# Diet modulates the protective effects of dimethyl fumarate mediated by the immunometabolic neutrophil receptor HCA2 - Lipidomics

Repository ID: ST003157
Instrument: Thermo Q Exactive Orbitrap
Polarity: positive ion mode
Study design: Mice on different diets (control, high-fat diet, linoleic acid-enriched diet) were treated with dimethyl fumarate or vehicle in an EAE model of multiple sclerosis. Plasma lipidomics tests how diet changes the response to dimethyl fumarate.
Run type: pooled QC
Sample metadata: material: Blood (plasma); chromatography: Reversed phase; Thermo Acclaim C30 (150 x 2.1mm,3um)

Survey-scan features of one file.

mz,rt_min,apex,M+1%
2057.494,11.78,1.5e6,-
1639.695,11.78,1.4e6,92
1668.190,11.78,1.3e6,61
1644.680,11.78,1.3e6,-
2058.993,11.78,1.3e6,-
1692.194,11.78,1.2e6,144
1616.175,11.78,1.2e6,-
1632.688,11.78,1.1e6,152
2045.489,11.78,9.4e5,201
1588.165,11.84,6.2e6,105
796.584,11.84,5.1e6,-
797.655,11.84,4.9e6,54
1240.401,11.84,3.6e6,140
1608.208,11.84,3.2e6,-
1227.896,11.84,2.1e6,80
635.541,11.84,2.0e6,-
842.602,11.84,1.7e6,54
847.098,11.84,1.4e6,-
1274.397,11.84,1.4e6,-
1681.202,11.84,1.3e6,122
1629.703,11.84,1.1e6,172
824.108,11.84,1.1e6,-
1286.394,11.84,1.0e6,180
1221.398,11.84,9.4e5,-
1661.707,11.84,7.3e5,-
791.615,11.89,3.5e6,30
850.571,11.89,2.7e6,58
798.542,11.89,2.1e6,40
1714.195,11.89,2.1e6,97
1607.217,11.89,1.5e6,-
835.100,11.89,1.4e6,-
807.573,11.89,7.8e5,-
920.579,11.89,7.5e5,-
1558.216,11.95,3.9e6,82
1532.200,11.95,2.9e6,80
816.588,11.95,2.7e6,58
613.556,11.95,2.2e6,-
1554.183,11.95,2.1e6,92
1207.397,11.95,1.3e6,91
1604.200,11.95,1.3e6,-
829.603,11.95,7.3e5,-
1219.399,11.95,6.9e5,110
902.586,11.99,1.3e7,53
742.573,11.99,9.0e6,45
1580.198,11.99,3.6e6,108
1636.230,11.99,2.3e6,86
872.654,11.99,1.6e6,54
848.652,11.99,1.5e6,58
893.560,11.99,1.1e6,46
866.654,11.99,8.3e5,-
1038.561,11.99,8.1e5,55
1194.391,11.99,7.3e5,152
1528.167,11.99,6.4e5,-
1726.188,11.99,4.0e5,-
1213.895,11.99,3.6e5,165
970.575,12.05,1.7e6,54
919.575,12.05,1.4e6,-
771.639,12.05,1.4e6,-
1468.891,12.05,9.9e5,72
1106.551,12.05,5.8e5,-
1490.873,12.05,5.7e5,-
1247.908,12.05,5.2e5,-
1246.407,12.05,4.5e5,210
1514.188,12.05,4.4e5,-
846.598,12.10,1.3e7,51
914.586,12.10,2.3e6,53
754.575,12.10,1.3e6,-
780.552,12.10,1.1e6,42
892.558,12.10,8.9e5,-
824.553,12.10,6.2e5,-
827.665,12.10,5.6e5,56
1375.075,12.10,5.3e5,121
709.514,12.10,4.2e5,-
793.621,12.10,3.9e5,-
904.560,12.10,3.8e5,-
931.577,12.10,3.0e5,-
853.568,12.10,2.7e5,-
861.685,12.15,8.4e5,40
900.572,12.15,5.6e5,-
804.551,12.15,5.4e5,-
804.591,12.15,5.2e5,-
856.582,12.15,4.0e5,-
883.668,12.15,2.9e5,-
794.571,12.20,4.6e6,54
631.567,12.20,3.5e6,45
639.497,12.20,3.0e6,42
691.528,12.20,2.1e6,51
563.465,12.20,1.5e6,32
629.551,12.20,1.2e6,41
908.624,12.20,1.2e6,55
653.551,12.20,1.1e6,50
913.577,12.20,9.0e5,-
816.551,12.20,8.3e5,-
686.573,12.20,8.2e5,-
634.541,12.20,7.7e5,-
1401.090,12.20,6.1e5,74
1335.079,12.20,4.4e5,-
746.515,12.20,3.4e5,-
1425.091,12.20,3.2e5,-
589.481,12.26,6.5e6,39
